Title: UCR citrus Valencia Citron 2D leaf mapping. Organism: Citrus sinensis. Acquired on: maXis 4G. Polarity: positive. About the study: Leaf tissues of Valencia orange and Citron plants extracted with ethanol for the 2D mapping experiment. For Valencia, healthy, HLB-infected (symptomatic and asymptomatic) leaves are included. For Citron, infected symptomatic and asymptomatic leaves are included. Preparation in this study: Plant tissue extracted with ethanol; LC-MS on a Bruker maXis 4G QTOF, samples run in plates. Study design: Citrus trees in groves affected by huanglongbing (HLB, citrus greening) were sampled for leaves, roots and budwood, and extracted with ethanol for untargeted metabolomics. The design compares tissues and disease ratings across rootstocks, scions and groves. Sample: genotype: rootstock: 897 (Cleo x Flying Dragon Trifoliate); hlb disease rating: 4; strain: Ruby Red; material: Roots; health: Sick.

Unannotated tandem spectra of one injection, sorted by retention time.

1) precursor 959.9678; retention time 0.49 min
HIGH [40-100%] at m/z 959.967.
MID [10-40%] at m/z 572.883 / 922.016.
LOW [0-10%] at m/z 247.934 / 289.092 / 297.928 / 316.091 / 323.177 / 341.934 / 436.929 / 453.951 / 454.923 / 465.890 / 487.158 / 489.928 / 543.069 / 544.793 / 565.973 / 600.868 / 617.012 / 643.991 / 663.856 / 692.187 / 711.013 / 728.623 / 789.984 / 791.015 / 792.906 / 806.924 / 859.049 / 867.928 / 886.681 / 889.886 / 921.920 / 945.888 / 957.976.

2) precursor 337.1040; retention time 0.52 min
HIGH [40-100%] at m/z 337.108.
MID [10-40%] at m/z 205.030.
LOW [0-10%] at m/z 150.062 / 166.877 / 263.071 / 279.170 / 286.077 / 314.878 / 319.244 / 325.808 / 335.089.

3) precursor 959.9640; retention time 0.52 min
HIGH [40-100%] at m/z 789.996 / 921.997 / 959.965.
MID [10-40%] at m/z 173.020 / 236.963 / 253.065 / 256.962 / 289.090 / 319.920 / 321.025 / 336.943 / 337.108 / 413.919 / 454.933 / 463.991 / 498.510 / 567.925 / 642.621 / 691.147 / 711.988 / 807.953 / 847.973 / 884.854 / 921.772 / 957.998.
LOW [0-10%] at m/z 236.937 / 321.929 / 416.412 / 471.963 / 478.818 / 540.040 / 547.766 / 565.981 / 677.953 / 749.380 / 780.673.

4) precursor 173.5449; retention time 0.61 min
HIGH [40-100%] at m/z 171.041.
MID [10-40%] at m/z 141.033 / 156.969 / 162.036.
LOW [0-10%] at m/z 98.976 / 112.008 / 124.996 / 128.024 / 136.991 / 150.014 / 151.017 / 155.043 / 164.034 / 170.954.

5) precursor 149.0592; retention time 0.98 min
HIGH [40-100%] at m/z 149.061.
MID [10-40%] at m/z 84.960 / 87.067 / 104.003 / 138.989.
LOW [0-10%] at m/z 86.900 / 105.030 / 131.916.

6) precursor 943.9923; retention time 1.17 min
HIGH [40-100%] at m/z 944.000.
MID [10-40%] at m/z 326.781 / 458.185 / 623.726 / 628.990 / 681.364 / 783.374 / 788.638 / 801.699 / 902.005.
LOW [0-10%] at m/z 230.996 / 364.853 / 410.112 / 442.933 / 451.183 / 510.002 / 566.857 / 586.682 / 590.012 / 596.753 / 623.861 / 649.878 / 676.646 / 719.643 / 720.547 / 747.639 / 768.658 / 834.956 / 837.945 / 855.746 / 864.953 / 876.806.

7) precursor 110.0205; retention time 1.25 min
HIGH [40-100%] at m/z 87.004.
MID [10-40%] at m/z 96.010.
LOW [0-10%] at m/z 86.007 / 86.949 / 97.025 / 98.010 / 99.947.

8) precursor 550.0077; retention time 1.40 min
HIGH [40-100%] at m/z 526.989.
MID [10-40%] at m/z 133.970 / 139.007 / 147.046 / 160.072 / 200.100 / 225.074 / 250.917 / 436.295 / 525.992 / 527.497 / 538.508.
LOW [0-10%] at m/z 74.934 / 115.962 / 116.963 / 127.987 / 145.066 / 163.072 / 177.056 / 177.126 / 202.960 / 251.855 / 259.998 / 265.097 / 318.020 / 340.931 / 351.077 / 359.944 / 383.950 / 394.997 / 452.898 / 512.962 / 514.851 / 533.219 / 538.466 / 547.825.

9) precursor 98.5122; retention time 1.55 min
HIGH [40-100%] at m/z 87.003 / 96.009.
MID [10-40%] at m/z 90.948.

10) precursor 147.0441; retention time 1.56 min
HIGH [40-100%] at m/z 147.042.
MID [10-40%] at m/z 119.046.
LOW [0-10%] at m/z 103.054 / 124.016 / 136.954.

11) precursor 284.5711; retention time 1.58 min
HIGH [40-100%] at m/z 163.039.
MID [10-40%] at m/z 164.040 / 273.065.
LOW [0-10%] at m/z 98.972 / 114.088 / 127.042 / 132.053 / 132.958 / 157.016 / 164.011 / 189.006 / 198.967 / 200.984 / 203.020 / 212.986 / 215.002 / 219.019 / 232.032 / 237.027 / 242.038 / 242.266 / 252.978 / 281.028.

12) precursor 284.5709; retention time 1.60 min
HIGH [40-100%] at m/z 163.039.
MID [10-40%] at m/z 150.970 / 200.983 / 234.969 / 269.980 / 273.061 / 281.055.
LOW [0-10%] at m/z 107.048 / 152.152 / 162.145 / 162.966 / 164.044 / 169.037 / 171.132 / 177.166 / 188.019 / 201.008 / 201.985 / 203.023 / 207.009 / 215.002 / 219.012 / 228.976 / 230.993 / 234.997 / 237.029 / 239.011 / 260.017 / 263.039 / 268.838 / 275.037 / 277.012 / 279.006 / 282.078.

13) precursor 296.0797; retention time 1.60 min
HIGH [40-100%] at m/z 163.039 / 273.063.
MID [10-40%] at m/z 105.035 / 120.083 / 130.993 / 184.007 / 201.096 / 203.017 / 219.020 / 225.022 / 227.030 / 237.029 / 255.052 / 263.023 / 264.056 / 269.034 / 273.032 / 274.067 / 279.232 / 291.030.
LOW [0-10%] at m/z 104.923 / 136.075 / 146.990 / 158.968 / 161.010 / 164.037 / 174.036 / 183.126 / 189.013 / 205.051 / 230.857 / 231.020 / 254.968 / 272.915.

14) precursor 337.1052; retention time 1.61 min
HIGH [40-100%] at m/z 337.104.
LOW [0-10%] at m/z 138.982 / 151.041 / 157.973 / 177.061 / 185.034 / 193.044 / 206.019 / 220.969 / 263.907 / 266.028 / 268.000 / 281.944 / 294.857 / 312.907 / 312.924 / 316.015 / 331.207 / 335.161.

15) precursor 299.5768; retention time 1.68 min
HIGH [40-100%] at m/z 193.052 / 279.063.
MID [10-40%] at m/z 111.092 / 127.037 / 137.062 / 178.025 / 196.017 / 202.989 / 219.008 / 234.992 / 237.029 / 277.330 / 280.070 / 289.000 / 297.066.
LOW [0-10%] at m/z 97.024 / 99.046 / 124.980 / 133.024 / 143.005 / 144.966 / 151.079 / 160.971 / 162.987 / 164.043 / 170.181 / 177.017 / 181.988 / 214.981 / 227.963 / 239.237 / 261.000 / 267.023 / 270.007.

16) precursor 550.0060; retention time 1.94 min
HIGH [40-100%] at m/z 526.993.
MID [10-40%] at m/z 74.933 / 84.960 / 95.006 / 133.972 / 139.817 / 149.015 / 185.944 / 274.960 / 305.013 / 327.001 / 328.113 / 337.106 / 365.875 / 449.174 / 453.940 / 454.556 / 487.289 / 525.986 / 526.486 / 537.014 / 537.514 / 538.507.
LOW [0-10%] at m/z 90.972 / 97.029 / 115.960 / 116.955 / 131.969 / 210.025 / 222.849 / 229.929 / 378.951 / 415.873 / 489.168 / 510.992 / 548.321.

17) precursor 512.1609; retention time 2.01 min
HIGH [40-100%] at m/z 229.087.
MID [10-40%] at m/z 175.040 / 391.138.
LOW [0-10%] at m/z 117.035 / 230.094 / 249.006 / 361.000 / 481.570.

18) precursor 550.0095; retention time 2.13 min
HIGH [40-100%] at m/z 191.070 / 526.992 / 527.497.
MID [10-40%] at m/z 115.965 / 133.064 / 133.969 / 140.985 / 151.046 / 161.059 / 177.058 / 191.032 / 193.089 / 214.872 / 238.901 / 258.922 / 286.983 / 288.938 / 338.120 / 340.917 / 373.925 / 382.681 / 464.174 / 484.135 / 496.808 / 506.011 / 507.005 / 507.479 / 509.590 / 510.489 / 519.495 / 526.010 / 526.227 / 526.512 / 537.004 / 538.499 / 539.003.

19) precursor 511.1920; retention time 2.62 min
HIGH [40-100%] at m/z 511.199.
MID [10-40%] at m/z 81.071 / 121.103 / 136.044 / 147.048 / 159.128 / 161.100 / 161.138 / 162.134 / 229.082 / 330.137 / 336.854 / 347.129 / 450.149 / 456.729 / 492.986 / 508.278.
LOW [0-10%] at m/z 177.047 / 187.077 / 203.054 / 233.078 / 254.105 / 335.093 / 341.966 / 348.997 / 364.967 / 398.740 / 430.177 / 440.211 / 441.766 / 488.949 / 492.225.

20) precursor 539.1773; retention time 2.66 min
HIGH [40-100%] at m/z 245.077 / 507.506.
MID [10-40%] at m/z 94.995 / 175.037 / 207.070 / 337.759 / 378.195 / 437.061 / 454.944 / 455.792 / 498.469 / 498.504 / 498.993 / 499.667 / 507.998 / 528.014.
LOW [0-10%] at m/z 101.058 / 211.011 / 217.081 / 235.950 / 247.908 / 263.089 / 274.987 / 311.876 / 395.985 / 402.057 / 410.809 / 428.850 / 461.001 / 476.565 / 491.497 / 494.983 / 509.990 / 518.953 / 519.001 / 519.518.

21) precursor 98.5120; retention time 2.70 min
HIGH [40-100%] at m/z 86.972 / 87.005 / 96.009.
MID [10-40%] at m/z 88.017.

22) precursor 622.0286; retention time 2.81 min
HIGH [40-100%] at m/z 622.029.
LOW [0-10%] at m/z 122.007 / 149.062 / 185.950 / 201.047 / 201.176 / 233.061 / 245.949 / 246.928 / 254.932 / 272.997 / 287.948 / 289.939 / 307.943 / 311.959 / 323.095 / 332.946 / 334.030 / 337.094 / 354.033 / 355.125 / 356.120 / 410.063 / 412.048 / 414.983 / 443.142 / 455.977 / 476.009 / 477.999 / 479.054 / 487.083 / 494.866 / 539.995 / 541.022 / 558.035 / 572.643.

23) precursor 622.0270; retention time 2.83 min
HIGH [40-100%] at m/z 622.027.
MID [10-40%] at m/z 477.988.
LOW [0-10%] at m/z 124.991 / 168.881 / 176.043 / 177.033 / 185.957 / 201.056 / 219.024 / 223.973 / 229.924 / 241.946 / 244.923 / 245.940 / 269.935 / 275.100 / 287.946 / 298.143 / 320.931 / 325.106 / 329.958 / 331.958 / 337.164 / 351.968 / 353.325 / 393.971 / 399.080 / 413.976 / 457.981 / 475.994 / 487.155 / 539.997 / 558.018 / 561.172 / 577.137 / 607.968.

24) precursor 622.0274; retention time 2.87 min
HIGH [40-100%] at m/z 622.028.
MID [10-40%] at m/z 287.945.
LOW [0-10%] at m/z 125.989 / 144.000 / 162.967 / 176.030 / 201.061 / 202.035 / 203.021 / 205.982 / 206.973 / 223.077 / 232.925 / 245.925 / 253.087 / 269.936 / 273.025 / 289.946 / 302.135 / 306.092 / 311.952 / 329.957 / 331.954 / 338.653 / 347.059 / 351.952 / 393.969 / 396.959 / 413.967 / 455.976 / 473.812 / 475.973 / 540.011 / 547.113 / 568.041 / 581.775.

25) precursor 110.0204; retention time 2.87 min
HIGH [40-100%] at m/z 87.003 / 96.009.
MID [10-40%] at m/z 88.002 / 88.981 / 99.014.
LOW [0-10%] at m/z 99.950.

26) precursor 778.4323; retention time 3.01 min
HIGH [40-100%] at m/z 778.433.
LOW [0-10%] at m/z 130.063 / 153.054 / 207.062 / 212.118 / 228.141 / 237.076 / 237.137 / 244.105 / 250.939 / 254.918 / 284.145 / 292.953 / 339.201 / 403.134 / 406.227 / 437.239 / 450.115 / 457.214 / 467.272 / 480.212 / 494.131 / 506.147 / 548.896 / 568.858 / 578.182 / 603.694 / 647.526 / 653.384 / 673.392 / 679.403 / 682.727 / 691.633 / 700.747 / 750.441 / 756.950.

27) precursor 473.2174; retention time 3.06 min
HIGH [40-100%] at m/z 95.050 / 123.080 / 161.060 / 177.051 / 181.092 / 190.966 / 201.129 / 203.068 / 229.095 / 247.147 / 267.099 / 277.159 / 288.008 / 307.144 / 321.184 / 345.182 / 369.199 / 395.181 / 413.192 / 427.221 / 429.225 / 430.224 / 437.197 / 455.209.
MID [10-40%] at m/z 141.071 / 192.090 / 193.093 / 203.112 / 209.093 / 249.136 / 271.172 / 313.182 / 334.833 / 342.220 / 373.170 / 419.180.

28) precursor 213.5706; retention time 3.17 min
HIGH [40-100%] at m/z 128.949 / 143.998 / 146.961 / 170.042 / 185.064.
MID [10-40%] at m/z 98.985 / 100.102 / 128.061 / 137.989 / 140.075 / 162.001 / 181.033 / 186.055 / 191.059 / 192.041 / 195.123.

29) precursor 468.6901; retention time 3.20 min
HIGH [40-100%] at m/z 468.688.
MID [10-40%] at m/z 130.066.
LOW [0-10%] at m/z 132.083 / 141.929 / 159.089 / 166.089 / 171.085 / 203.071 / 204.181 / 208.048 / 229.050 / 262.104 / 275.095 / 289.055 / 292.096 / 297.047 / 321.795 / 322.077 / 328.128 / 337.091 / 349.049 / 350.782 / 356.874 / 367.082 / 389.179 / 391.181 / 398.162 / 411.097 / 418.664 / 440.910 / 455.201 / 460.184 / 461.230 / 462.204 / 466.217 / 466.936.

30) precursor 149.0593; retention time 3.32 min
HIGH [40-100%] at m/z 149.061.
MID [10-40%] at m/z 140.979 / 146.033.

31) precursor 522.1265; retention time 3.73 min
HIGH [40-100%] at m/z 274.071 / 522.120.
MID [10-40%] at m/z 231.055.
LOW [0-10%] at m/z 91.921 / 189.016 / 227.062 / 233.986 / 256.130 / 259.042 / 275.071 / 339.117 / 395.990 / 413.910 / 453.952 / 507.493 / 509.999 / 510.497.

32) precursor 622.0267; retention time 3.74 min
HIGH [40-100%] at m/z 622.027.
MID [10-40%] at m/z 469.219 / 547.258.
LOW [0-10%] at m/z 135.079 / 145.098 / 207.110 / 265.333 / 267.140 / 273.005 / 273.162 / 285.138 / 291.932 / 301.163 / 337.168 / 337.215 / 351.965 / 355.186 / 356.191 / 379.438 / 405.213 / 413.975 / 414.244 / 423.209 / 451.210 / 459.227 / 470.219 / 475.997 / 477.987 / 487.229 / 488.239 / 506.231 / 529.218 / 540.017 / 548.256 / 607.286 / 608.270.

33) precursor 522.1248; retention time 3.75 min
HIGH [40-100%] at m/z 274.072 / 522.127.
MID [10-40%] at m/z 256.128 / 275.078 / 382.101 / 507.511 / 508.504 / 516.480.
LOW [0-10%] at m/z 135.975 / 147.001 / 147.112 / 149.098 / 175.042 / 228.086 / 229.049 / 232.992 / 243.042 / 245.085 / 252.154 / 274.144 / 319.048 / 364.070 / 377.092 / 410.770 / 426.027 / 478.086 / 498.493 / 498.993 / 499.216 / 501.175 / 505.119 / 505.156 / 507.475 / 519.825 / 520.152 / 520.529.

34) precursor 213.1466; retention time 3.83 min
HIGH [40-100%] at m/z 213.146.
MID [10-40%] at m/z 195.122.
LOW [0-10%] at m/z 83.021 / 83.091 / 102.971 / 111.079 / 111.116 / 125.974 / 129.979 / 131.928 / 133.072 / 144.004 / 161.033 / 162.007 / 179.061 / 182.063 / 201.795 / 207.946.

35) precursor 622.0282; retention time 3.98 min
HIGH [40-100%] at m/z 622.029.
MID [10-40%] at m/z 540.006.
LOW [0-10%] at m/z 131.084 / 204.974 / 206.967 / 212.916 / 233.005 / 245.937 / 246.928 / 253.109 / 266.925 / 268.926 / 291.983 / 332.987 / 336.960 / 373.961 / 393.975 / 402.214 / 411.971 / 412.920 / 413.975 / 441.448 / 452.854 / 454.051 / 490.967 / 493.947 / 515.302 / 515.871 / 526.093 / 527.111 / 535.380 / 556.847 / 558.026 / 558.145 / 577.482 / 607.506.

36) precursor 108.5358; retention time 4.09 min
HIGH [40-100%] at m/z 87.002 / 96.009.
MID [10-40%] at m/z 90.950 / 94.999 / 105.015.

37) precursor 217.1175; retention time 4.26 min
HIGH [40-100%] at m/z 217.119.
MID [10-40%] at m/z 179.002.
LOW [0-10%] at m/z 74.930 / 80.950 / 99.006 / 215.019.

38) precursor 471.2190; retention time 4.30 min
HIGH [40-100%] at m/z 471.226.
MID [10-40%] at m/z 227.087 / 229.079 / 267.125 / 393.135.
LOW [0-10%] at m/z 149.013 / 174.094 / 184.959 / 187.142 / 205.025 / 216.942 / 234.950 / 245.137 / 249.115 / 252.968 / 267.098 / 275.188 / 289.158 / 290.959 / 299.228 / 302.966 / 307.169 / 339.200 / 359.044 / 361.012 / 364.064 / 382.835 / 404.980 / 408.036 / 410.155 / 413.173 / 426.830 / 444.019 / 451.964 / 452.051 / 455.143.

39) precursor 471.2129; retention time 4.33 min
HIGH [40-100%] at m/z 471.220.
MID [10-40%] at m/z 130.163 / 163.074 / 267.106 / 339.174 / 364.420 / 405.106.
LOW [0-10%] at m/z 107.087 / 115.051 / 135.006 / 149.060 / 165.053 / 169.087 / 175.072 / 184.056 / 189.096 / 191.028 / 218.080 / 228.116 / 234.069 / 244.065 / 245.134 / 247.138 / 264.956 / 265.088 / 282.062 / 292.899 / 335.813 / 338.112 / 350.184 / 366.263 / 426.677 / 440.888 / 445.856 / 453.194 / 469.235.

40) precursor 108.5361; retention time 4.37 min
HIGH [40-100%] at m/z 86.008 / 87.006 / 96.013 / 99.014 / 105.020.
